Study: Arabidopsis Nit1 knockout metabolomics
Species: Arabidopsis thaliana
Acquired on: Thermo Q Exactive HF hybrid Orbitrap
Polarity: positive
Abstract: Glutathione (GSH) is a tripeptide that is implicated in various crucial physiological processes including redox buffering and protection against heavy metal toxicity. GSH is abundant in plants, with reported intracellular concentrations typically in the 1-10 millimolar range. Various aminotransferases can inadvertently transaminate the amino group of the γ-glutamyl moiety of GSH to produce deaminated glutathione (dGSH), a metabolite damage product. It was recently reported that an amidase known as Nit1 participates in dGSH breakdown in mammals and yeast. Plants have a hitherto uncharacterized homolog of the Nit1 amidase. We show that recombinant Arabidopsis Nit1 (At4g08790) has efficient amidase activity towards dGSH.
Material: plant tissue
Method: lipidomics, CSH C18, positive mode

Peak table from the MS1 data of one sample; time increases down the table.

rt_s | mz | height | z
158 | 150.3574 | 6.4e5 | -
159 | 696.4821 | 1.4e6 | 1
160 | 163.1330 | 1.5e6 | -
160 | 131.1625 | 5.5e5 | -
160 | 783.4666 | 1.0e6 | -
162 | 282.2219 | 6.2e5 | 1
162 | 419.2774 | 5.7e5 | 1
163 | 301.1413 | 3.1e6 | -
165 | 654.4351 | 3.8e6 | 1
165 | 790.5243 | 7.7e5 | 1
165 | 497.3633 | 7.5e5 | 1
165 | 698.3992 | 5.5e5 | 1
165 | 676.4172 | 1.1e6 | 1
165 | 646.4849 | 7.3e5 | 1
165 | 181.1225 | 6.8e5 | 1
166 | 141.0006 | 3.0e6 | -
166 | 214.1020 | 1.0e6 | -
167 | 623.4080 | 2.2e6 | 1
167 | 379.2824 | 1.8e6 | 1
167 | 565.4047 | 7.4e5 | -
167 | 678.4716 | 7.8e5 | 1
167 | 799.4619 | 7.1e5 | 1
168 | 783.4665 | 7.2e5 | 1
169 | 599.4102 | 1.8e6 | -
170 | 226.1804 | 5.1e6 | 1
170 | 408.3089 | 4.0e6 | 1
170 | 270.2431 | 2.9e6 | 1
170 | 748.4767 | 2.0e6 | 1
170 | 244.1911 | 1.0e6 | 1
170 | 770.4592 | 7.6e5 | 1
170 | 208.1700 | 7.2e5 | -
170 | 209.1540 | 5.7e5 | -
170 | 473.4323 | 5.4e5 | 1
171 | 479.3526 | 7.7e5 | 1
171 | 409.3468 | 7.4e5 | 1
171 | 579.3664 | 7.1e5 | 1
171 | 539.3740 | 6.4e5 | 1
172 | 374.3270 | 1.0e6 | 1
172 | 567.4207 | 8.9e5 | 1
173 | 636.4244 | 7.9e5 | 1
173 | 776.5087 | 7.3e5 | 1
173 | 357.3005 | 6.8e5 | 1
173 | 824.5464 | 8.1e5 | 1
174 | 623.4079 | 1.9e6 | 1
175 | 801.4776 | 3.3e6 | 1
175 | 796.5211 | 2.1e6 | 1
175 | 583.4371 | 1.7e6 | 1
176 | 780.5264 | 1.5e6 | 1
176 | 745.4898 | 8.5e5 | 1
176 | 802.5239 | 6.8e5 | 1
176 | 760.4771 | 6.5e5 | -
177 | 537.3553 | 6.9e5 | 1
177 | 439.3574 | 2.0e6 | 1
177 | 479.3518 | 1.1e6 | 1
177 | 716.4871 | 5.1e5 | 1
178 | 583.4150 | 5.5e6 | -
178 | 283.2633 | 2.7e6 | 1
178 | 600.4169 | 2.5e6 | -
178 | 850.5212 | 2.1e6 | 1
178 | 778.5108 | 1.5e6 | 1
178 | 150.3535 | 7.2e5 | -
178 | 181.1224 | 6.3e5 | -
178 | 328.3214 | 5.5e5 | 1
178 | 300.2898 | 5.4e5 | -
178 | 794.5344 | 1.4e6 | 1
178 | 473.4318 | 9.3e5 | 1
178 | 599.4092 | 7.4e5 | -
178 | 430.3641 | 6.9e5 | -
178 | 209.1539 | 5.8e5 | -
179 | 226.1803 | 4.6e6 | 1
179 | 270.2430 | 3.1e6 | 1
179 | 208.1699 | 6.4e5 | -
179 | 193.1589 | 6.2e5 | -
179 | 270.2795 | 5.9e5 | 1
179 | 211.1696 | 5.6e5 | -
179 | 227.2118 | 5.0e5 | -
179 | 408.3087 | 5.1e6 | 1
179 | 163.1330 | 1.4e6 | -
179 | 1154.0036 | 3.0e6 | 3
179 | 310.3107 | 5.9e5 | -
180 | 810.5300 | 1.8e6 | 1
180 | 991.5612 | 1.5e6 | 1
180 | 986.6060 | 1.4e6 | 1
180 | 711.5759 | 8.3e5 | 1
180 | 435.2700 | 8.0e5 | 1
180 | 611.4673 | 7.9e5 | 1
180 | 970.6110 | 7.5e5 | 1
180 | 345.3003 | 4.1e6 | 1
180 | 362.3268 | 3.2e6 | 1
180 | 801.4776 | 3.0e6 | 1
180 | 796.5204 | 2.0e6 | 1
180 | 975.5658 | 1.6e6 | 1
180 | 327.2896 | 8.7e5 | 1
180 | 284.2950 | 7.4e5 | -
181 | 792.5188 | 1.1e6 | 1
181 | 829.5070 | 8.1e5 | 1
181 | 550.3592 | 5.7e5 | 1
182 | 808.4746 | 5.1e6 | 1
182 | 815.4926 | 1.6e6 | 1
182 | 830.4566 | 1.3e6 | 1
182 | 845.5035 | 1.1e6 | 1
182 | 141.0006 | 3.0e6 | 1
182 | 973.5509 | 1.2e6 | 1
182 | 131.1625 | 7.4e5 | -
183 | 583.4372 | 1.6e6 | 1
183 | 781.5301 | 8.6e5 | -
183 | 745.4895 | 5.5e5 | 1
183 | 748.4760 | 5.3e5 | 1
184 | 181.1224 | 7.4e5 | -
184 | 779.5145 | 5.5e5 | -
184 | 467.2795 | 5.5e5 | -
185 | 1076.9009 | 4.9e6 | 3
185 | 311.2372 | 3.8e6 | 1
185 | 600.4168 | 2.6e6 | -
185 | 1082.5710 | 1.2e6 | 3
185 | 827.4922 | 1.1e6 | 1
185 | 1084.2302 | 1.0e6 | 3
185 | 395.2771 | 6.5e5 | -
185 | 1059.8443 | 5.3e5 | 2
185 | 780.5265 | 1.6e6 | -
186 | 450.3794 | 1.7e6 | 1
186 | 599.4102 | 1.5e6 | -
186 | 579.4273 | 6.1e5 | 2
186 | 302.1448 | 5.7e5 | -
186 | 221.1537 | 5.3e5 | -
186 | 433.3527 | 5.0e5 | -
186 | 854.5546 | 5.0e5 | 1
186 | 584.4195 | 2.9e6 | -
186 | 379.2635 | 2.8e6 | 1
186 | 363.2687 | 1.1e6 | 1
186 | 415.3423 | 6.7e5 | -
187 | 411.3261 | 5.2e5 | -
187 | 437.3420 | 2.0e6 | 1
187 | 815.4929 | 1.4e6 | 1
187 | 810.5355 | 5.4e5 | 1
188 | 441.3934 | 7.6e5 | -
188 | 641.4030 | 1.1e6 | 1
189 | 481.3683 | 2.1e6 | 1
189 | 489.2804 | 2.0e6 | 1
189 | 479.2515 | 1.9e6 | 1
189 | 754.4663 | 1.6e6 | 1
189 | 567.4202 | 1.3e6 | 1
189 | 636.4480 | 1.1e6 | 1
189 | 655.4187 | 9.8e5 | 1
189 | 788.5437 | 7.5e5 | 1
189 | 811.4973 | 1.4e6 | 1
189 | 708.5182 | 1.2e6 | -
189 | 650.4634 | 1.0e6 | 1
189 | 599.4332 | 6.2e5 | -
189 | 483.2632 | 5.4e5 | -
190 | 600.4174 | 4.3e6 | -
190 | 437.2667 | 3.4e6 | 1
190 | 819.5967 | 3.4e6 | 1
190 | 826.5605 | 3.2e6 | 1
190 | 778.5103 | 3.0e6 | 1
190 | 485.3609 | 1.3e6 | 1
190 | 479.3525 | 1.1e6 | 1
190 | 1148.6726 | 8.3e5 | 3
190 | 786.5288 | 7.4e5 | 1
190 | 537.3553 | 5.7e5 | -
190 | 140.0683 | 5.2e5 | -
190 | 463.3786 | 6.1e5 | 1
191 | 444.3686 | 5.2e6 | 1
191 | 131.1625 | 9.5e5 | -
191 | 518.4058 | 5.1e5 | 1
191 | 844.4968 | 5.7e5 | -
191 | 852.5760 | 3.1e6 | 1
191 | 826.5209 | 2.9e6 | 1
191 | 822.5652 | 1.3e6 | 1
192 | 787.4941 | 1.8e6 | 1
192 | 359.3159 | 9.6e5 | 1
192 | 803.4927 | 5.8e5 | -
192 | 583.4152 | 5.1e6 | -
192 | 310.3107 | 3.6e6 | 1
192 | 828.4935 | 2.5e6 | -
192 | 985.5718 | 9.2e5 | 1
192 | 833.4491 | 7.5e5 | 1
192 | 385.3105 | 5.5e5 | -
192 | 830.5011 | 5.1e5 | -
192 | 150.3535 | 5.0e5 | -
193 | 796.5493 | 3.2e6 | 1
193 | 666.4713 | 2.9e6 | 1
193 | 301.1411 | 2.5e6 | 1
193 | 436.3424 | 1.5e6 | -
193 | 413.2666 | 1.5e6 | 1
193 | 688.4537 | 1.1e6 | -
193 | 325.2207 | 5.2e5 | -
194 | 973.5504 | 8.3e5 | 1
194 | 818.5290 | 5.8e5 | 1
194 | 425.3785 | 5.3e5 | -
194 | 830.5547 | 2.6e6 | 1
194 | 806.4570 | 1.9e6 | 1
194 | 441.7967 | 1.7e6 | 2
194 | 433.7990 | 1.5e6 | 2
194 | 813.5484 | 1.1e6 | -
194 | 820.5493 | 1.1e6 | 1
194 | 975.5646 | 1.0e6 | 1
194 | 922.5790 | 9.0e5 | 1
194 | 366.2642 | 7.8e5 | 1
194 | 410.7783 | 7.0e5 | 2
194 | 850.5882 | 5.9e5 | -
194 | 281.1653 | 5.4e5 | -
194 | 441.3730 | 5.4e5 | 1
194 | 565.4047 | 5.1e5 | 1
195 | 181.1224 | 1.9e6 | 1
195 | 190.6195 | 9.9e5 | -
195 | 527.3373 | 8.2e5 | 1
195 | 190.6251 | 6.7e5 | -
195 | 800.4459 | 5.5e5 | -
195 | 778.5101 | 2.2e6 | 1
195 | 819.4432 | 1.6e6 | 1
195 | 786.5279 | 6.0e5 | 1
195 | 812.5443 | 3.0e6 | -
195 | 810.5284 | 1.9e6 | 1
195 | 847.5194 | 1.0e6 | 1
195 | 814.4841 | 6.4e5 | -
195 | 298.3108 | 5.2e5 | -
195 | 233.1124 | 5.0e5 | -
196 | 794.5343 | 3.5e6 | 1
196 | 848.5808 | 3.3e6 | 1
196 | 829.5086 | 3.2e6 | 1
196 | 489.3133 | 1.9e6 | -
196 | 842.5631 | 1.2e6 | -
196 | 822.5265 | 8.9e5 | 1
196 | 140.0683 | 8.4e5 | -
196 | 801.5780 | 5.9e5 | -
196 | 557.4435 | 2.3e6 | 2
196 | 285.2790 | 2.0e6 | -
196 | 599.4100 | 1.4e6 | -
196 | 736.5975 | 1.3e6 | 2
196 | 365.3237 | 1.1e6 | -
196 | 413.3415 | 1.1e6 | -
196 | 249.2578 | 8.5e5 | -
196 | 791.5509 | 8.1e5 | 1
196 | 770.4984 | 8.1e5 | -
196 | 604.4357 | 7.8e5 | -
196 | 495.3803 | 7.8e5 | -
196 | 723.6333 | 7.7e5 | -
196 | 755.5085 | 7.0e5 | 1
196 | 184.8985 | 6.1e5 | -
197 | 808.5585 | 5.4e6 | 1
197 | 780.5253 | 4.1e6 | 1
197 | 773.5201 | 3.3e6 | 1
197 | 682.4667 | 2.7e6 | 1
197 | 772.5121 | 1.1e6 | -
197 | 970.6105 | 6.9e5 | 1
197 | 757.4650 | 6.1e5 | -
197 | 304.2120 | 5.7e5 | -
197 | 624.4107 | 5.2e5 | -
197 | 589.4106 | 2.6e6 | 1
197 | 776.5080 | 1.4e6 | 1
197 | 629.4028 | 1.1e6 | 1
197 | 284.2951 | 5.5e5 | -
197 | 736.4925 | 3.4e6 | 1
197 | 232.1198 | 1.2e6 | -
197 | 758.4731 | 1.0e6 | 1
197 | 790.5581 | 8.4e5 | -
197 | 236.0739 | 8.1e5 | -
197 | 159.0305 | 7.7e5 | -
197 | 744.5182 | 7.4e5 | -
197 | 219.0477 | 7.4e5 | -
197 | 420.2900 | 6.3e5 | -
197 | 412.7761 | 6.3e5 | -
197 | 420.7734 | 5.8e5 | 2
198 | 798.5658 | 1.5e6 | 1
198 | 787.4952 | 9.3e5 | -
198 | 627.4629 | 6.1e5 | 1
198 | 336.3264 | 2.4e6 | 1
198 | 567.4204 | 1.9e6 | 1
198 | 262.2533 | 1.3e6 | -
198 | 856.5713 | 8.1e5 | 1
198 | 449.2857 | 7.9e5 | -
198 | 350.2545 | 7.3e5 | -
199 | 817.4718 | 2.4e6 | 1
199 | 819.4423 | 1.1e6 | 1
199 | 366.2642 | 8.8e5 | -
200 | 214.1020 | 1.4e6 | -
200 | 441.7969 | 8.1e5 | 2
200 | 628.1959 | 1.8e6 | 1
200 | 407.3139 | 9.3e5 | -
200 | 815.5283 | 7.8e5 | 1
200 | 425.3420 | 6.5e5 | -
200 | 730.4671 | 1.5e6 | 1
200 | 882.5869 | 1.2e6 | 1
200 | 843.5240 | 7.8e5 | 1
200 | 788.5442 | 5.7e5 | 1
201 | 394.2954 | 5.7e5 | -
201 | 519.3452 | 2.7e6 | 1
201 | 413.3418 | 1.9e6 | 1
201 | 542.4215 | 1.4e6 | 1
201 | 419.3312 | 1.3e6 | 1
201 | 287.2008 | 9.3e5 | -
201 | 312.3265 | 8.9e5 | 1
201 | 497.3631 | 7.3e5 | -
201 | 584.4678 | 6.0e5 | -
201 | 229.1955 | 5.8e5 | -
201 | 451.3579 | 5.6e5 | -
201 | 391.3360 | 5.5e5 | -
201 | 289.2164 | 4.9e5 | -
202 | 401.3420 | 1.6e6 | 1
202 | 1007.5556 | 6.4e5 | 1
202 | 583.3956 | 7.6e5 | -
203 | 301.1413 | 4.0e6 | 1
203 | 324.2173 | 3.2e6 | 1
203 | 216.0948 | 8.8e5 | -
203 | 427.7991 | 6.9e5 | 2
203 | 765.4559 | 6.7e5 | 1
203 | 799.5684 | 6.1e5 | 1
203 | 420.7734 | 5.3e5 | -
204 | 854.5918 | 2.6e6 | 1
204 | 840.5397 | 1.3e6 | 1
204 | 703.5087 | 5.6e5 | 2
204 | 214.0742 | 5.0e5 | -
204 | 681.4957 | 6.4e5 | 2
204 | 439.3575 | 4.9e5 | 1
205 | 659.4822 | 9.5e5 | 2
205 | 583.4158 | 6.3e5 | -
205 | 776.5085 | 6.2e5 | 1
205 | 772.5494 | 4.3e6 | 1
205 | 479.3523 | 1.2e6 | 1
205 | 830.5101 | 1.1e6 | 1
205 | 434.8067 | 1.1e6 | 2
205 | 815.5275 | 9.4e5 | -
205 | 924.5953 | 8.5e5 | -
206 | 462.3433 | 1.4e6 | -
206 | 442.8045 | 1.3e6 | 2
206 | 637.9702 | 7.7e5 | -
206 | 258.0978 | 5.2e5 | -
206 | 188.0550 | 5.1e5 | -
206 | 850.5962 | 4.2e6 | 1
206 | 345.2579 | 3.3e6 | 1
206 | 307.2423 | 3.0e6 | 1
206 | 784.5575 | 1.9e6 | 1
206 | 138.1043 | 1.8e6 | -
206 | 823.5186 | 1.6e6 | 1
206 | 175.1483 | 1.4e6 | -
206 | 730.4676 | 1.3e6 | 1
206 | 191.0704 | 1.2e6 | -
206 | 822.5656 | 1.1e6 | 1
206 | 1119.8532 | 1.1e6 | 1
206 | 321.2579 | 8.1e5 | -
206 | 615.4568 | 8.1e5 | 2
206 | 587.4673 | 8.0e5 | -
206 | 145.1013 | 7.2e5 | -
206 | 135.1169 | 6.7e5 | -
206 | 128.0621 | 6.7e5 | -
206 | 133.1012 | 6.5e5 | -
206 | 267.2108 | 6.2e5 | -
206 | 193.1588 | 5.7e5 | -
206 | 349.2530 | 5.7e5 | -
206 | 219.1745 | 5.5e5 | -
206 | 141.0699 | 5.2e5 | -
207 | 533.4146 | 5.1e6 | 1
207 | 591.4174 | 4.7e6 | 2
207 | 459.3622 | 4.4e6 | 1
207 | 137.8536 | 4.1e6 | -
207 | 788.5445 | 3.9e6 | 1
207 | 549.4105 | 3.6e6 | 1
207 | 492.4048 | 3.3e6 | 1
207 | 137.8570 | 2.8e6 | -
207 | 167.0339 | 2.6e6 | -
207 | 876.1332 | 2.2e6 | 2
207 | 429.3158 | 1.6e6 | 1
207 | 627.4783 | 1.5e6 | 1
207 | 261.1487 | 1.5e6 | -
207 | 121.0286 | 1.5e6 | -
207 | 209.0810 | 1.4e6 | -
207 | 818.5631 | 1.4e6 | 1
207 | 138.1078 | 1.2e6 | -
207 | 464.3730 | 9.7e5 | 1
207 | 471.3623 | 9.3e5 | -
207 | 333.2579 | 8.7e5 | -
207 | 803.5444 | 8.5e5 | -
207 | 459.3221 | 7.6e5 | -
207 | 411.3052 | 5.8e5 | -
207 | 228.1051 | 5.6e5 | -
207 | 435.3221 | 1.3e6 | 1
207 | 593.9446 | 7.9e5 | -
207 | 411.7862 | 7.5e5 | -
208 | 794.5326 | 1.4e6 | 1
208 | 834.5271 | 9.6e5 | -
208 | 205.0862 | 5.4e6 | -
208 | 770.5339 | 4.1e6 | 1
208 | 424.7940 | 3.0e6 | 2
208 | 812.5445 | 2.9e6 | 1
208 | 571.4288 | 1.4e6 | 2
208 | 815.5254 | 1.1e6 | -
208 | 831.5245 | 1.1e6 | -
208 | 341.2843 | 1.0e6 | -
208 | 953.5812 | 9.5e5 | 1
208 | 792.5167 | 6.2e5 | -
208 | 644.4297 | 6.1e5 | -
208 | 724.4914 | 5.7e5 | -
208 | 416.3738 | 4.5e6 | 1
208 | 806.5365 | 2.3e6 | 1
208 | 458.4207 | 2.2e6 | 1
208 | 259.1908 | 1.4e6 | -
208 | 300.1449 | 1.1e6 | -
208 | 883.4627 | 9.9e5 | 1
208 | 456.3692 | 6.8e5 | -
